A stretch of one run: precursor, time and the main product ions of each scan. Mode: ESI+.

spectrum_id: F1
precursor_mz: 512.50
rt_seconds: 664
masses: [136.87,158.89,166.78,174.53,180.91,186.79,203.11,214.72,223.48,242.57,243.59,255.90,286.07,309.44,310.54,335.70,340.46,346.63,362.73,376.80,396.34,440.68,446.66,449.64,456.70,463.79,471.88,473.44,486.94,499.64,510.49,510.61,510.72,512.50,512.60,512.69]
heights: [21,17,19,16,12,15,14,16,19,18,15,22,11,18,18,18,13,14,13,13,16,14,15,13,18,13,20,14,16,22,18,17,52,100,15,26]

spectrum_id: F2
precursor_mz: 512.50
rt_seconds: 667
masses: [115.89,125.22,129.80,129.97,158.74,180.83,244.77,270.77,276.75,281.87,283.85,318.77,322.69,367.76,368.38,372.62,396.64,410.65,436.67,442.72,444.52,446.55,468.65,487.29,489.64,501.12,508.64,509.52,509.66,510.52,510.66,510.74,512.50,512.58,512.69,512.73]
heights: [9,9,10,11,10,10,6,7,7,6,7,8,7,9,6,8,7,9,6,6,9,6,8,7,9,8,8,6,6,8,6,10,100,6,9,11]

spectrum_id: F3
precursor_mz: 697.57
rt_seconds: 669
masses: [106.92,122.94,150.76,158.74,159.54,180.79,194.70,194.83,208.78,226.62,234.73,249.72,252.40,252.71,253.71,262.75,265.78,308.69,319.35,326.68,327.27,362.40,374.73,379.70,420.32,422.28,430.34,465.66,586.65,590.53,627.65,664.51,693.53,695.64,695.69,697.54]
heights: [15,12,16,14,12,15,14,14,12,21,24,13,16,100,24,14,16,22,13,18,13,14,16,16,15,13,13,16,12,16,13,14,13,18,13,13]

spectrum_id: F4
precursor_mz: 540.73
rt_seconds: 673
masses: [62.71,133.84,150.94,158.74,180.82,193.30,208.82,226.63,230.44,232.79,253.91,255.90,263.90,270.59,274.77,276.76,283.89,300.71,310.95,316.76,338.24,346.80,363.04,410.65,440.77,472.51,474.70,483.65,485.52,537.57,538.53,538.57,538.64,540.50,540.66,540.72]
heights: [22,28,24,25,25,21,21,26,25,28,21,25,20,27,30,29,44,20,21,27,23,27,22,20,26,22,21,21,21,21,22,43,22,31,21,100]

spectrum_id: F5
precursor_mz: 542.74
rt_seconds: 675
masses: [106.48,158.74,178.74,226.63,245.25,248.80,255.90,268.86,270.67,272.63,276.90,283.89,306.75,310.85,322.70,337.70,340.71,341.61,390.60,402.75,424.36,472.76,476.62,506.76,521.93,538.70,539.69,539.77,540.60,540.66,540.73,540.77,542.64,542.68,542.74,542.84]
heights: [7,7,5,7,7,10,13,7,7,7,6,5,6,12,6,6,8,7,7,7,6,7,5,6,6,6,6,16,7,6,20,9,7,8,100,6]

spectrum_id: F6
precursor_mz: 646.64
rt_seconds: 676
masses: [120.82,169.78,226.63,227.63,242.59,264.71,276.78,279.87,290.77,306.65,330.74,333.74,414.72,415.65,439.53,459.73,464.56,465.58,472.66,475.76,519.65,520.61,534.65,557.54,583.77,603.85,641.54,642.64,643.57,643.63,644.59,644.65,646.44,646.52,646.56,646.64]
heights: [8,9,29,10,13,8,9,10,9,11,9,8,8,9,8,8,10,10,8,9,9,11,8,10,10,13,8,22,12,9,8,9,10,9,10,100]

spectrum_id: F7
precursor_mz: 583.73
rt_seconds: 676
masses: [71.95,75.49,107.81,110.96,121.91,142.87,158.74,174.09,174.69,204.06,220.89,223.58,226.63,234.28,238.64,242.58,244.59,248.26,270.70,282.86,283.86,284.86,296.85,298.89,310.85,311.86,380.66,402.75,481.72,535.78,579.44,581.50,581.75,583.55,583.65,583.73]
heights: [5,6,5,7,5,5,10,6,6,6,7,7,7,6,6,5,5,6,5,45,13,7,8,6,100,30,6,6,5,5,6,6,17,7,6,25]

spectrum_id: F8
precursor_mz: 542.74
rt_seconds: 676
masses: [48.66,119.17,130.88,134.81,156.88,159.75,193.78,226.64,255.90,255.93,256.81,272.55,272.72,288.74,300.75,301.79,304.77,373.88,430.64,441.70,456.79,470.65,476.28,489.84,498.13,509.62,517.16,527.87,539.79,540.45,540.65,540.73,541.09,542.63,542.66,542.74]
heights: [11,10,9,12,8,12,10,9,18,9,12,11,8,9,10,8,8,8,8,8,9,9,9,10,9,8,9,9,9,8,16,29,11,20,21,100]

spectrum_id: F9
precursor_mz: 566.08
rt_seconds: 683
masses: [52.51,110.96,129.51,148.92,150.36,158.74,163.40,177.20,184.14,226.63,228.63,235.71,247.57,261.89,262.88,282.29,283.88,283.91,288.85,290.74,310.85,311.88,343.75,377.81,404.66,498.67,520.39,562.57,562.65,562.71,562.73,563.43,563.59,563.70,566.02,566.35]
heights: [7,8,8,8,6,47,6,9,6,100,9,6,7,8,8,7,8,7,9,8,12,8,7,6,9,6,6,11,7,6,8,8,7,7,7,6]

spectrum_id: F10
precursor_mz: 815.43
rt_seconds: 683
masses: [52.91,72.35,129.81,146.77,148.92,149.79,149.91,150.91,152.92,153.92,158.74,160.91,174.48,212.39,226.62,233.75,270.59,278.79,291.75,296.72,362.41,376.70,420.30,420.74,684.45,685.48,745.46,754.43,757.45,803.06,810.58,812.49,812.58,813.45,813.51,815.44]
heights: [42,37,38,33,35,41,59,49,34,40,47,33,34,52,100,42,34,36,38,42,33,34,36,38,57,33,48,51,36,38,43,47,35,46,65,85]

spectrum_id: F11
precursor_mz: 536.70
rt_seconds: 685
masses: [68.21,108.94,122.94,134.85,150.93,158.74,165.83,167.86,176.91,178.93,226.63,253.91,262.64,262.73,268.57,277.80,308.09,328.58,346.75,350.68,368.38,390.74,394.62,401.72,427.43,461.62,503.87,521.78,532.71,533.58,534.10,534.59,536.51,536.55,536.69,536.75]
heights: [36,28,23,33,28,23,33,23,23,31,26,27,28,31,23,34,34,21,23,21,24,24,29,21,25,27,27,23,25,23,27,25,22,31,100,25]

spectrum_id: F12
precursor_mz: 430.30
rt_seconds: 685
masses: [58.24,66.15,67.21,81.57,90.87,117.32,131.92,139.52,140.23,158.74,159.74,165.18,178.82,179.88,181.13,210.83,226.63,228.63,248.80,262.55,294.52,297.71,300.47,300.78,310.85,325.64,360.76,362.68,363.91,365.67,390.74,414.70,427.63,428.69,430.67,430.70]
heights: [7,8,8,8,8,7,7,8,7,69,7,8,5,7,9,6,100,7,6,7,7,6,7,7,11,8,9,6,7,8,7,6,7,15,12,7]

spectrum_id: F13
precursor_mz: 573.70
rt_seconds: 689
masses: [126.63,133.04,133.91,151.92,152.83,158.74,173.70,176.87,204.83,218.62,226.63,238.13,254.80,256.77,260.66,298.48,298.70,316.73,320.42,330.70,338.53,362.60,370.63,458.68,461.69,466.72,472.58,473.75,487.72,522.56,529.05,554.65,570.68,570.73,571.68,573.70]
heights: [16,19,19,18,16,15,16,17,23,19,49,16,17,17,27,16,20,19,19,15,15,20,28,22,18,16,21,15,21,22,19,15,28,21,31,100]

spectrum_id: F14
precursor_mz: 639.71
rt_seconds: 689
masses: [111.79,158.57,174.78,179.26,204.74,224.75,226.63,228.63,232.78,242.58,252.75,263.89,264.90,265.59,293.85,310.85,311.86,329.38,353.73,355.85,356.85,360.22,378.36,381.69,412.43,430.29,432.24,435.68,436.56,573.71,574.72,606.53,610.83,637.54,639.58,639.72]
heights: [27,18,24,24,21,18,19,20,26,19,19,44,22,20,18,65,22,22,19,18,22,18,19,18,27,22,19,21,19,29,18,27,21,20,19,100]

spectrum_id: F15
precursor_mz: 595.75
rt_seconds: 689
masses: [109.87,122.94,158.74,227.60,236.81,238.83,263.82,269.51,282.76,284.87,286.21,310.85,311.64,311.85,311.88,312.89,322.69,324.60,339.88,355.68,368.17,370.63,387.72,394.63,423.29,528.67,536.57,538.62,561.55,562.57,593.65,593.73,593.79,595.47,595.52,595.75]
heights: [19,22,30,19,19,27,16,27,17,20,23,45,17,18,59,36,18,15,20,19,17,16,15,17,19,17,17,15,18,21,16,49,23,18,16,100]

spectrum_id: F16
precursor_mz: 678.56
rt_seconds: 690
masses: [107.76,134.82,170.89,178.01,200.67,216.62,226.63,250.78,269.84,270.59,274.77,278.88,298.49,303.73,310.47,310.86,319.17,353.82,362.40,366.34,396.75,401.48,485.59,513.60,519.76,520.77,541.72,550.56,606.53,662.44,663.51,673.68,674.67,675.54,676.53,678.56]
heights: [10,9,8,9,8,17,14,8,9,19,9,8,11,9,12,9,9,8,8,8,11,8,11,8,17,14,11,9,18,10,10,9,10,8,12,100]

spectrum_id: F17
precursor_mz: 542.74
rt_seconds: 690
masses: [56.18,61.54,134.81,172.89,205.75,226.63,230.52,245.77,255.90,257.84,265.90,268.84,270.59,283.89,287.79,297.89,301.87,310.85,318.43,336.75,348.75,382.73,420.69,428.74,456.68,493.52,502.72,521.78,524.53,527.29,538.62,539.58,539.76,540.78,542.74,543.07]
heights: [26,17,22,23,22,22,22,15,16,27,18,20,15,16,15,16,16,15,18,15,24,20,15,16,15,16,16,21,24,15,22,22,26,15,100,24]

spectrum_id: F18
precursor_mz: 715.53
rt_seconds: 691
masses: [106.78,108.90,120.93,134.93,136.86,166.86,172.59,226.63,258.87,306.86,308.72,314.66,320.76,324.81,336.72,338.80,362.41,367.40,377.72,387.81,395.35,400.81,443.64,557.71,575.73,612.69,646.63,647.63,652.62,669.54,670.45,711.63,712.63,713.55,713.57,713.63]
heights: [22,21,25,31,22,21,34,70,21,28,22,22,30,85,24,32,22,28,44,23,23,22,32,22,23,23,100,45,26,27,23,27,43,31,43,32]

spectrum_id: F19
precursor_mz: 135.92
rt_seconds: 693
masses: [45.55,49.35,56.10,56.88,60.53,61.88,87.40,105.92,106.92,108.52,109.29,116.89,119.91,120.92,121.92,122.91,129.61,135.92]
heights: [17,6,21,31,24,17,22,72,14,3,16,20,50,100,33,12,14,15]

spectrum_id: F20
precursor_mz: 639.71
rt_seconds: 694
masses: [57.16,142.90,162.71,216.61,226.63,258.75,263.90,282.85,284.86,311.88,346.07,355.85,356.85,368.68,377.09,378.36,383.85,386.69,390.70,440.73,443.68,484.51,505.50,520.60,521.88,529.29,555.71,573.70,574.69,580.69,582.33,592.37,610.06,636.27,637.59,639.71]
heights: [13,11,13,14,29,11,35,13,11,13,11,11,11,11,12,11,12,15,13,11,14,15,12,11,13,11,12,30,17,11,11,12,13,13,14,100]

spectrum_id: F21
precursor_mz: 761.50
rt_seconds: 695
masses: [94.90,128.87,158.74,163.77,226.63,238.84,273.47,290.82,307.87,347.69,350.72,352.39,362.41,382.73,417.56,430.30,436.62,489.67,498.21,556.08,622.68,637.97,680.86,690.54,690.61,696.67,715.51,724.49,756.53,757.45,758.45,758.58,758.64,759.45,759.58,761.50]
heights: [16,18,15,15,21,15,21,17,21,21,19,19,15,19,17,30,21,16,21,25,18,20,19,16,19,18,16,19,41,16,18,38,18,33,19,100]

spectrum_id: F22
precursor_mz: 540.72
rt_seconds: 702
masses: [76.82,77.51,110.91,116.92,134.82,152.84,158.74,175.70,180.82,203.19,206.84,226.63,234.80,238.72,242.69,255.90,283.89,284.88,310.85,365.83,399.67,402.36,402.73,404.76,440.73,474.69,476.66,483.19,505.35,536.50,538.58,538.64,538.72,540.65,540.73,540.79]
heights: [23,24,26,25,39,26,40,25,28,24,19,22,19,19,19,21,23,21,19,20,25,21,21,21,19,22,26,24,25,23,22,20,34,37,100,22]

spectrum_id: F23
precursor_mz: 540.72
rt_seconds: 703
masses: [108.95,129.81,158.74,178.84,194.89,216.61,227.64,236.77,252.78,266.44,267.39,282.87,294.72,310.86,334.72,350.35,361.82,367.60,370.28,373.37,391.45,454.75,479.64,497.46,512.53,524.69,526.58,536.48,537.49,537.57,538.59,538.71,539.08,540.57,540.66,540.72]
heights: [23,24,29,20,21,16,21,17,17,18,13,21,16,17,24,13,12,16,16,20,21,14,24,20,20,16,13,35,15,16,21,57,21,21,37,100]

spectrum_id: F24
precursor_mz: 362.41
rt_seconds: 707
masses: [91.85,113.90,152.84,158.74,180.73,192.80,206.84,216.80,226.64,226.99,234.79,248.83,250.73,272.78,297.87,298.77,318.69,344.39,360.72,360.76,362.65,362.68]
heights: [28,35,34,100,37,23,24,30,29,10,28,5,23,38,24,39,29,38,28,24,33,30]

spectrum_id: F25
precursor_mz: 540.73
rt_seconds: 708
masses: [99.17,104.61,134.81,136.76,136.94,158.74,158.85,162.65,169.85,178.86,179.72,191.90,226.63,238.55,248.85,252.43,270.71,282.85,310.73,318.50,325.71,339.03,346.69,349.63,360.82,370.31,413.59,487.24,496.57,537.56,538.49,538.72,538.79,540.59,540.72,540.84]
heights: [15,12,25,13,15,20,12,17,12,11,11,13,25,13,14,16,11,12,12,12,12,11,14,16,12,18,12,12,12,13,12,100,16,12,62,12]

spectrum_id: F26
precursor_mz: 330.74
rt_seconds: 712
masses: [179.44,214.76,233.34,239.93,240.02,241.50,252.09,260.74,279.65,310.68,323.14,325.70,328.64,328.69,330.74]
heights: [40,31,14,36,8,25,15,27,4,32,33,20,19,39,100]

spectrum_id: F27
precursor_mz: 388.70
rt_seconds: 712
masses: [103.11,123.42,146.59,148.81,160.90,165.82,178.74,194.71,194.82,219.54,252.42,258.80,266.67,272.75,272.78,276.50,276.74,286.74,295.91,304.47,316.33,319.70,323.60,330.71,332.80,333.46,339.66,340.71,343.67,373.43,385.68,386.66,386.69,388.54,388.65,388.70]
heights: [11,11,5,14,9,11,9,9,11,12,13,11,11,9,15,11,6,8,11,8,5,8,4,11,11,10,3,22,9,5,10,12,19,7,11,100]

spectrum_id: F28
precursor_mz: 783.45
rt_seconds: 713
masses: [51.61,80.16,121.92,123.91,134.81,152.83,183.81,220.81,226.63,230.88,238.76,293.44,341.38,351.92,362.41,364.77,378.37,387.69,387.74,389.80,404.71,404.74,430.31,447.26,464.55,570.03,638.05,646.62,668.72,694.56,716.86,779.52,780.56,781.62,783.46,783.64]
heights: [36,38,39,39,39,33,41,33,41,31,35,31,30,38,52,43,38,35,33,35,57,34,51,35,33,33,34,30,38,35,38,31,40,36,100,41]

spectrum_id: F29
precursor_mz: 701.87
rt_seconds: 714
masses: [55.73,90.85,122.16,153.85,154.44,158.74,166.87,222.82,222.90,226.57,226.63,227.64,240.28,292.76,294.52,325.82,362.41,363.41,377.73,428.68,430.30,436.69,456.68,480.57,488.59,498.20,525.61,539.94,564.66,599.70,697.53,697.66,697.70,698.60,698.97,699.58]
heights: [5,4,4,5,5,13,4,4,6,4,100,5,5,4,7,5,31,5,5,5,7,4,6,4,4,5,5,5,4,4,5,6,5,6,11,7]

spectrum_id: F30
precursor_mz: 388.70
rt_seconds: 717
masses: [71.26,94.96,98.59,120.37,167.87,178.73,188.52,208.78,229.52,232.78,251.78,266.81,272.79,276.75,287.77,288.71,294.77,296.90,303.49,317.72,322.70,342.27,383.04,385.20,386.65,386.66,386.68,388.70,388.76]
heights: [32,56,15,26,45,27,29,31,29,27,28,17,24,22,31,29,19,24,36,33,35,25,4,24,30,28,71,100,32]

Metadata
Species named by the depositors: Bryozoans and Tunicates
MS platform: maXis
Preparation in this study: Extracted with ethyl acetate and methanol; UPLC-MS/MS on a Bruker maXis qTOF.
Study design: Benthic interaction samples (mostly bryozoans and tunicates) were collected from ARMS plates in Moorea.
Run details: extract: ethyl acetate and methanol; setting: ARMS plates, Moorea, Pacific Ocean; method: UPLC-MS/MS qTOF maXis
Data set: Moorea Interactions 2014 UPLC-MS/MS qTOF Maxis
